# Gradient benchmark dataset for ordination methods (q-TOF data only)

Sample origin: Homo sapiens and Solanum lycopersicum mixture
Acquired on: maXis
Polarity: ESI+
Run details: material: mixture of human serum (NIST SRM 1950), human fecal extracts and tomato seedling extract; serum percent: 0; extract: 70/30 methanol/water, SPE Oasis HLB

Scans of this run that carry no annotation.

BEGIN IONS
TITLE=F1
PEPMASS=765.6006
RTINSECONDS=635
215.1815 5
245.1531 5
309.2577 23
310.2631 6
337.2523 17
338.2566 7
339.2659 5
355.2632 74
356.2667 22
357.2788 100
358.2830 20
373.2739 18
729.5453 17
730.5522 9
END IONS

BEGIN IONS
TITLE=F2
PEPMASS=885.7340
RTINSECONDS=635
454.3414 100
455.3454 33
END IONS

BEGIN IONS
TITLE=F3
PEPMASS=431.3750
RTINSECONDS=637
122.0720 7
123.0807 8
135.0808 4
150.0663 42
151.0746 100
152.0778 16
177.0876 6
189.0956 5
191.1061 44
192.1081 4
414.3481 52
415.3499 18
END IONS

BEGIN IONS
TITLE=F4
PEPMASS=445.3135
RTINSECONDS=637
95.0443 7
121.1052 9
131.0809 8
137.0994 6
149.0958 14
159.1149 5
164.0846 9
165.0919 100
173.1316 6
177.0900 8
205.1216 16
225.0468 6
385.2731 25
386.2742 12
END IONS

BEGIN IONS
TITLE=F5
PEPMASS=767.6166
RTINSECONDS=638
215.1821 5
247.1691 6
261.1855 5
275.2005 4
309.2596 11
337.2502 8
339.2665 4
355.2629 37
356.2642 7
357.2799 100
358.2835 24
373.2782 7
407.3151 5
729.5421 8
END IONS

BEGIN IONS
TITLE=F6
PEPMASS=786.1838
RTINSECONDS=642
184.0741 100
185.0759 6
312.2869 9
506.4973 5
524.5063 43
525.5035 23
526.5110 5
END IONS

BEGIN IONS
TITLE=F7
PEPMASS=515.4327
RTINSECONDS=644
133.0999 4
137.0568 4
137.0980 10
165.0491 6
165.0915 100
166.0899 6
256.2418 4
256.2632 9
283.2602 14
284.2580 5
513.5016 5
END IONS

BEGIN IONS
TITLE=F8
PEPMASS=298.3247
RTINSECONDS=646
86.0590 11
90.9363 10
102.0928 100
116.1057 28
117.1085 12
130.1225 29
200.1973 13
233.9029 14
END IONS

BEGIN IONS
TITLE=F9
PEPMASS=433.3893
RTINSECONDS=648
123.0795 7
150.0683 6
151.0751 100
152.0787 14
177.0921 9
191.1055 27
192.1085 4
205.1225 7
414.3540 9
END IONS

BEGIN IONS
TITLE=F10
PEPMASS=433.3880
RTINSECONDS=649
123.0809 5
151.0750 100
152.0798 10
177.0928 5
191.1064 20
205.1227 7
END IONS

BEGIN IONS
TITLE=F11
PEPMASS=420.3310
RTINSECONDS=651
108.0438 19
110.0597 6
136.0387 100
137.0421 6
154.0474 9
376.3244 4
402.3030 13
403.3022 4
END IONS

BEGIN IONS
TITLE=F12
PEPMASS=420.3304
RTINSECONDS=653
108.0437 12
110.0598 8
136.0388 100
137.0430 7
138.0529 4
154.0495 11
164.0340 4
376.3236 5
402.3013 15
END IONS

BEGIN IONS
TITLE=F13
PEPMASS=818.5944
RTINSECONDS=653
184.0721 10
262.2548 28
280.2686 9
299.2578 100
300.2618 33
360.2262 16
361.2322 11
404.3128 20
420.3097 15
422.3301 34
423.3295 10
640.4777 11
641.4701 10
658.4720 33
END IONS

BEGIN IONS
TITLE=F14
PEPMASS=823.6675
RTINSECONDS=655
122.0588 5
155.0182 4
185.0739 5
273.2151 5
277.1653 4
363.2838 5
420.3139 9
423.1902 6
423.2593 12
423.3076 100
424.3100 34
425.3245 6
END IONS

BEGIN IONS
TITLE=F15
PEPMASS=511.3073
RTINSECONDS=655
142.9377 100
197.1904 5
256.2682 16
283.2663 15
342.2852 6
END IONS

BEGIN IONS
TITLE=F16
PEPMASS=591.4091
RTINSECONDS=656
109.1012 5
121.0989 5
142.9216 6
142.9396 42
184.0719 6
204.0490 23
206.0646 100
207.0656 8
218.0609 11
307.0728 30
470.3419 65
471.3511 22
498.3313 5
574.3799 7
END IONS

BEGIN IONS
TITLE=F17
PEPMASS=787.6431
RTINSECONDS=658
184.0734 15
405.2974 100
406.3026 27
END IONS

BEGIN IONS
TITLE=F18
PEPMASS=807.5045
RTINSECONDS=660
180.1010 46
184.0706 10
285.1249 17
301.1203 12
301.1579 62
302.1581 18
405.2958 100
406.3037 31
423.3083 90
424.3136 18
462.2014 11
501.3179 16
584.2722 11
666.3940 11
END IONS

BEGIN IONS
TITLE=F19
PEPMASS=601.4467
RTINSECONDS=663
145.1024 31
165.0913 37
171.1159 18
181.1197 25
185.1362 16
197.1317 20
203.1409 32
221.1532 100
222.1585 26
227.1459 14
247.1695 14
325.2133 19
340.2386 28
440.2921 24
END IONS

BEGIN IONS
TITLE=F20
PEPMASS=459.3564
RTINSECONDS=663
144.0795 19
165.0842 4
200.2011 5
221.1045 4
223.0856 9
224.0949 100
225.0975 17
237.1033 8
238.1060 8
431.3418 11
END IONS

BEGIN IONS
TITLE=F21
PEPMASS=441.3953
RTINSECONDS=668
123.1155 43
135.1167 39
149.0930 43
149.1306 35
159.1158 38
177.1676 65
184.8926 31
189.1564 30
215.1785 34
233.2054 30
235.1708 92
257.2292 29
287.2379 100
423.3644 54
END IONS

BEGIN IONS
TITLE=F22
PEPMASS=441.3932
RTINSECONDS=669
107.0849 41
109.1011 74
121.0975 26
123.1172 41
135.1168 31
149.0978 35
173.1310 28
177.1607 44
189.1630 72
191.1785 26
205.2002 29
233.1904 60
235.1700 65
287.2331 100
END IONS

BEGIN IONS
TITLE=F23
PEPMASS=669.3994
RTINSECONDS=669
286.0299 11
306.2795 100
307.2843 18
318.0543 9
364.1007 6
496.4711 5
622.0367 7
END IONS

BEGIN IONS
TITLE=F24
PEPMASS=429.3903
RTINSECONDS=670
137.0963 6
151.0747 21
164.0823 5
165.0912 100
166.0954 14
191.1067 19
205.1226 6
END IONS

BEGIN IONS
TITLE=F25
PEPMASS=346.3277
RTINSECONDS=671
97.1046 41
105.0682 38
109.1027 95
112.0771 100
122.1035 39
123.1157 78
152.1029 51
179.1287 50
318.3163 77
END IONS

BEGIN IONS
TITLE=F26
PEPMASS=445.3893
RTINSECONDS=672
149.0947 6
163.1111 4
164.0836 24
165.0909 100
166.0947 9
177.0895 7
191.1054 11
203.1073 8
205.1223 15
428.3662 34
429.3680 10
END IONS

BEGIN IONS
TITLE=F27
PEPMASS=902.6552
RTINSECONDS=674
339.2674 16
357.2789 8
492.3103 100
493.3128 34
494.3174 6
510.3197 5
END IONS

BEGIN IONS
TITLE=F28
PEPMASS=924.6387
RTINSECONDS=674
131.0736 19
433.2910 17
468.3587 23
469.3764 17
477.3505 15
532.2542 20
532.3065 59
533.2866 20
922.0052 100
922.5992 15
923.0094 14
END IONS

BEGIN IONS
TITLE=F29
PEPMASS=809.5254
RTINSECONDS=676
180.1020 97
181.1045 10
184.0732 19
297.1196 12
303.1715 100
304.1774 11
461.1935 11
462.1962 14
489.3115 10
586.2828 14
587.2776 12
666.3845 12
791.4760 18
792.4729 13
END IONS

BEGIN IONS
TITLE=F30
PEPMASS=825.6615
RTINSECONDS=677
357.2779 17
397.3091 100
398.3142 25
399.3167 5
END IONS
